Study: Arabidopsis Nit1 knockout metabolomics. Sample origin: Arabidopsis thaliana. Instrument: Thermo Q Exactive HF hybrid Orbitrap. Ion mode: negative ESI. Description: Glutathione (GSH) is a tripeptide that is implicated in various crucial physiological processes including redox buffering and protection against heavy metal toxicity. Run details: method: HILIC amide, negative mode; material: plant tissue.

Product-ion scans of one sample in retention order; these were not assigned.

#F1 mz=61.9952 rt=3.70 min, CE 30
m/e:
61.987
Abund:
100

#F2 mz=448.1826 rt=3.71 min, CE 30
m/e:
61.987
Abund:
100

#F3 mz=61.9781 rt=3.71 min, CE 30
m/e:
61.987
Abund:
100

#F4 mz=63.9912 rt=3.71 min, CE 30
m/e:
63.991
Abund:
100

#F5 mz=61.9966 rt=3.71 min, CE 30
m/e:
61.987
Abund:
100

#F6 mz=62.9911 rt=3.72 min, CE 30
m/e:
62.984 62.991
Abund:
100 30

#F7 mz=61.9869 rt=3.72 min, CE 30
m/e:
61.987
Abund:
100

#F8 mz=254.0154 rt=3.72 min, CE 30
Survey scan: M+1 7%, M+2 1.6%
m/e:
61.987
Abund:
100

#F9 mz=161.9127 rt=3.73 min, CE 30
m/e:
115.920 161.913
Abund:
100 28

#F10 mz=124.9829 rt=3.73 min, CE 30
m/e:
51.807 61.987 91.691 96.992
Abund:
18 100 17 29

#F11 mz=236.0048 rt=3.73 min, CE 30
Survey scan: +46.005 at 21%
m/e:
61.987 142.998 173.008
Abund:
100 4 5

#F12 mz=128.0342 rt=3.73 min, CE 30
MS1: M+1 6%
m/e:
82.029 84.044 101.990 128.034
Abund:
2 1 1 100

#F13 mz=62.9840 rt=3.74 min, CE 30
m/e:
62.984 62.991
Abund:
100 31

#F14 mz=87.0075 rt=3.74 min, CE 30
m/e:
56.349 67.897 71.428 81.287 87.008
Abund:
3 3 3 3 100

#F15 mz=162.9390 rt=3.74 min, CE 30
m/e:
61.987 116.920
Abund:
100 9

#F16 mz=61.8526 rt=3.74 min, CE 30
m/e:
61.987
Abund:
100

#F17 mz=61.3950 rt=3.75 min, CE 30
m/e:
61.395 61.589 61.851 61.855
Abund:
100 15 66 47

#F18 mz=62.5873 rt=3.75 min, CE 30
m/e:
61.987 62.984 62.991
Abund:
100 3 1

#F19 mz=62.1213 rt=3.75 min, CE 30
m/e:
61.987
Abund:
100

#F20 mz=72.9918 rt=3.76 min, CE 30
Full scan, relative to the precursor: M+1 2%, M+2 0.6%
m/e:
72.992
Abund:
100

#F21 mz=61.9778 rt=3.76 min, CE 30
m/e:
61.987
Abund:
100

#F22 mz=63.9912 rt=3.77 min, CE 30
m/e:
63.991
Abund:
100

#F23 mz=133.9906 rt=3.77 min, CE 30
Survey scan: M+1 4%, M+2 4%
m/e:
80.964 133.991
Abund:
100 22

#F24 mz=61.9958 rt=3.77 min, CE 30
m/e:
61.987
Abund:
100

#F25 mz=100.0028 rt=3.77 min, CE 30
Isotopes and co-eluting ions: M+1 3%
m/e:
72.992
Abund:
100

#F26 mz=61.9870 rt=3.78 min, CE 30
m/e:
61.987
Abund:
100

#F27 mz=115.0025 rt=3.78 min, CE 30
m/e:
54.037 71.013 75.080
Abund:
10 100 10

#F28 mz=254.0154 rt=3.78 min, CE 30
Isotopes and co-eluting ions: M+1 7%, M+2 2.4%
m/e:
61.987
Abund:
100

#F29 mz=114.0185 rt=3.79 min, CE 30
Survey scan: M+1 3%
m/e:
80.335 87.007
Abund:
4 100

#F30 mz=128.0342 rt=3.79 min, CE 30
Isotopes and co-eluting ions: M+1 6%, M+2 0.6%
m/e:
82.029 128.034
Abund:
1 100

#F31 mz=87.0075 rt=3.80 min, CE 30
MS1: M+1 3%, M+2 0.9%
m/e:
62.005 62.068 63.510 69.798 72.811 73.735 87.007
Abund:
4 4 4 5 5 4 100

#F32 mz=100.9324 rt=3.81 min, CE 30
m/e:
59.012 72.992 73.995 100.932
Abund:
3 9 10 100

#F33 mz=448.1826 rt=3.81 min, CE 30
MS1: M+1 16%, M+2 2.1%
m/e:
61.987
Abund:
100

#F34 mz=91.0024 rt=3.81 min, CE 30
m/e:
61.106 64.331 76.389
Abund:
93 93 100

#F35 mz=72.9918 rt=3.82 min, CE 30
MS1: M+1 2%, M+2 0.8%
m/e:
52.075 58.096 72.992
Abund:
1 1 100

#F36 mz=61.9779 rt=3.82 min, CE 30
m/e:
61.987
Abund:
100

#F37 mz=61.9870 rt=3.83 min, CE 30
m/e:
61.987
Abund:
100

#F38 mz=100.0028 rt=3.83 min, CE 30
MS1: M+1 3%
m/e:
72.992
Abund:
100

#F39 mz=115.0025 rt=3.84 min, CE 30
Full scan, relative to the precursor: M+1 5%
m/e:
71.013 85.919
Abund:
100 12

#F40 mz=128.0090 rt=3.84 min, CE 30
m/e:
82.028 85.049 128.010
Abund:
100 27 47

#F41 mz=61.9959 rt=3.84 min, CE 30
m/e:
61.987
Abund:
100

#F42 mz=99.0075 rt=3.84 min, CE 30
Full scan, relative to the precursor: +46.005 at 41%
m/e:
71.013 99.007
Abund:
100 18

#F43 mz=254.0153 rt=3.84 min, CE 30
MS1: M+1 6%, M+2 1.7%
m/e:
61.987
Abund:
100

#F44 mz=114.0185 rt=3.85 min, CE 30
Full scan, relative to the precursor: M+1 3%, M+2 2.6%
m/e:
60.437 74.015 81.609 87.007
Abund:
6 7 6 100

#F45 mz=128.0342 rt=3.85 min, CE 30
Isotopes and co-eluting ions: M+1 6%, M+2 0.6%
m/e:
82.029 128.034
Abund:
1 100

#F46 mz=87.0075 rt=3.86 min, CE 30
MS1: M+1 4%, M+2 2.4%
m/e:
50.113 55.836 58.034 59.013 87.007
Abund:
4 4 3 4 100

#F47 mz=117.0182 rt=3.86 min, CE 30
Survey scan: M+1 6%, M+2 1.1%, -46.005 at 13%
m/e:
73.028 99.008 99.925 117.018
Abund:
100 9 4 19

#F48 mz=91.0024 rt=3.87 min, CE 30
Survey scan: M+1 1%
m/e:
55.430 81.083
Abund:
77 100

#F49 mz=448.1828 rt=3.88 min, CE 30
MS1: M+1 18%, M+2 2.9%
m/e:
61.987
Abund:
100

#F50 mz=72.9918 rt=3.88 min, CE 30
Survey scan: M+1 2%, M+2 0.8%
m/e:
65.966 72.992
Abund:
1 100

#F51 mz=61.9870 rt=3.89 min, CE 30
m/e:
61.987
Abund:
100

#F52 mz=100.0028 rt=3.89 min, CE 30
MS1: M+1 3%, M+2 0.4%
m/e:
72.992
Abund:
100

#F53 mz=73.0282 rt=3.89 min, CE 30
m/e:
72.992 73.028
Abund:
100 36

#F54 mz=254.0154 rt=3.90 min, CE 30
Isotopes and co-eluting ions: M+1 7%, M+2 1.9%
m/e:
61.987
Abund:
100

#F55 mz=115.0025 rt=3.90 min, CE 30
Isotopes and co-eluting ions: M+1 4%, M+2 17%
m/e:
71.013 79.975 87.008
Abund:
100 17 16

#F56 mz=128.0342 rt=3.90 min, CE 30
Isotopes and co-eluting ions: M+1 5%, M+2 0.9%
m/e:
52.364 82.028 128.034
Abund:
1 1 100

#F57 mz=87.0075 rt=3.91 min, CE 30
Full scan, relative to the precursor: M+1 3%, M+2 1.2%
m/e:
51.353 53.316 59.012 63.707 77.180 79.513 82.040 87.008
Abund:
3 3 6 3 3 4 3 100

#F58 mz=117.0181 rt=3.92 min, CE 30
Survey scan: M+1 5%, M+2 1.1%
m/e:
73.028 99.008 117.018
Abund:
100 10 19

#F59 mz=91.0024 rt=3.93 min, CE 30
m/e:
51.634 58.756 68.994 69.352
Abund:
88 100 96 94

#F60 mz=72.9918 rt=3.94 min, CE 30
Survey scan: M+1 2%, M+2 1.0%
m/e:
68.929 72.992
Abund:
1 100

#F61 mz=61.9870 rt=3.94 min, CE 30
m/e:
61.987
Abund:
100

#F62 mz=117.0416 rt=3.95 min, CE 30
m/e:
73.028 99.008
Abund:
100 9

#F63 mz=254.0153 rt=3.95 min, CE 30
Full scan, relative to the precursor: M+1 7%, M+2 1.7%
m/e:
61.987
Abund:
100

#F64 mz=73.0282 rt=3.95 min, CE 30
m/e:
72.992 73.028
Abund:
50 100

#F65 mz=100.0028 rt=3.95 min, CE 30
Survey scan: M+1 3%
m/e:
72.992
Abund:
100

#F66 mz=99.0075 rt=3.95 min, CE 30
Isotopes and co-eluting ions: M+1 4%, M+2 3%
m/e:
55.018 56.081 71.013 99.008
Abund:
44 2 47 100

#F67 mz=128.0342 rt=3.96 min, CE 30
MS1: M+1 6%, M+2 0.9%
m/e:
82.028 106.119 128.034
Abund:
4 1 100

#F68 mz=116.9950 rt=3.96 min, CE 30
m/e:
73.028 99.008
Abund:
100 10

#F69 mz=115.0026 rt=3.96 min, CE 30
m/e:
53.374 71.012 78.030 95.388 96.426
Abund:
52 100 42 42 54

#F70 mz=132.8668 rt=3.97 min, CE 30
m/e:
71.013 72.992 75.008 115.002 132.867
Abund:
1 1 1 3 100

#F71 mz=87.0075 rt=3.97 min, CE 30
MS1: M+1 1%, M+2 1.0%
m/e:
54.649 59.984 87.007
Abund:
3 3 100

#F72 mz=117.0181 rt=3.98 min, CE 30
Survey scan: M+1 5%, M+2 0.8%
m/e:
73.028 99.008 117.018
Abund:
100 7 18

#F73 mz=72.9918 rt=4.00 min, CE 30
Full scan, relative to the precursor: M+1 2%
m/e:
72.992 73.028
Abund:
48 100

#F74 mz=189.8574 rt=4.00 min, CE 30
m/e:
61.987 117.914 143.864 161.875 189.858
Abund:
20 10 100 48 17

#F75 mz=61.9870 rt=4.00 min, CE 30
m/e:
61.987
Abund:
100

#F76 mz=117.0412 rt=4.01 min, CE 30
m/e:
73.028 99.007
Abund:
100 9

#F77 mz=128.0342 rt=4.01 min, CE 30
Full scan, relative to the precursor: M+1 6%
m/e:
82.029 128.034
Abund:
2 100

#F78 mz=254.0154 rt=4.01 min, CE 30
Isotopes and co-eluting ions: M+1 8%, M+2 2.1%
m/e:
61.987
Abund:
100

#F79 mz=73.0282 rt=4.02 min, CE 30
m/e:
72.992 73.028
Abund:
63 100

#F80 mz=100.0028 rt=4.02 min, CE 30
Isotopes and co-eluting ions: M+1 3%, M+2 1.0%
m/e:
72.992
Abund:
100

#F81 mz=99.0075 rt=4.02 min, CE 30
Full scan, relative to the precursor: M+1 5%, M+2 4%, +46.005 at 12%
m/e:
55.018 71.013 89.993 99.008
Abund:
47 100 4 99

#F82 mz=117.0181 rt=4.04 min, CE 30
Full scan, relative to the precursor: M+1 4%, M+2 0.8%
m/e:
73.028 99.008 117.018
Abund:
100 9 19

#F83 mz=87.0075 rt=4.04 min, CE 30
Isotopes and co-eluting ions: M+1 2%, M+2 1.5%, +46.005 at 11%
m/e:
50.127 52.191 62.059 79.521 87.008
Abund:
4 5 4 4 100

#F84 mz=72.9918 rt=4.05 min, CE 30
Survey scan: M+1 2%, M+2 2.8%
m/e:
51.044 51.675 53.239 53.807 58.427 62.666 72.992
Abund:
1 1 1 1 1 1 100

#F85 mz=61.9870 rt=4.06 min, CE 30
m/e:
61.987
Abund:
100

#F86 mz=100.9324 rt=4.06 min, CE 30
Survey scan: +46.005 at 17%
m/e:
56.082 59.012 72.992 73.028 73.995 100.932
Abund:
2 3 4 4 5 100

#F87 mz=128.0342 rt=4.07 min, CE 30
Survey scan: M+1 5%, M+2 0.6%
m/e:
82.028 96.651 128.034
Abund:
2 1 100

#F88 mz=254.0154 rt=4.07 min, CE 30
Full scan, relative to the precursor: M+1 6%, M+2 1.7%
m/e:
61.987
Abund:
100

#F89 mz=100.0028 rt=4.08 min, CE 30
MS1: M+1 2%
m/e:
72.992
Abund:
100

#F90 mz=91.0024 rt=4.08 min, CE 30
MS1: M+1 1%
m/e:
51.937 52.033 56.080
Abund:
84 89 100

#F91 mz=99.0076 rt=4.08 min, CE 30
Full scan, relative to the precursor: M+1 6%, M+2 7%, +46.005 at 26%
m/e:
53.002 55.018 71.013 99.008
Abund:
4 12 100 38
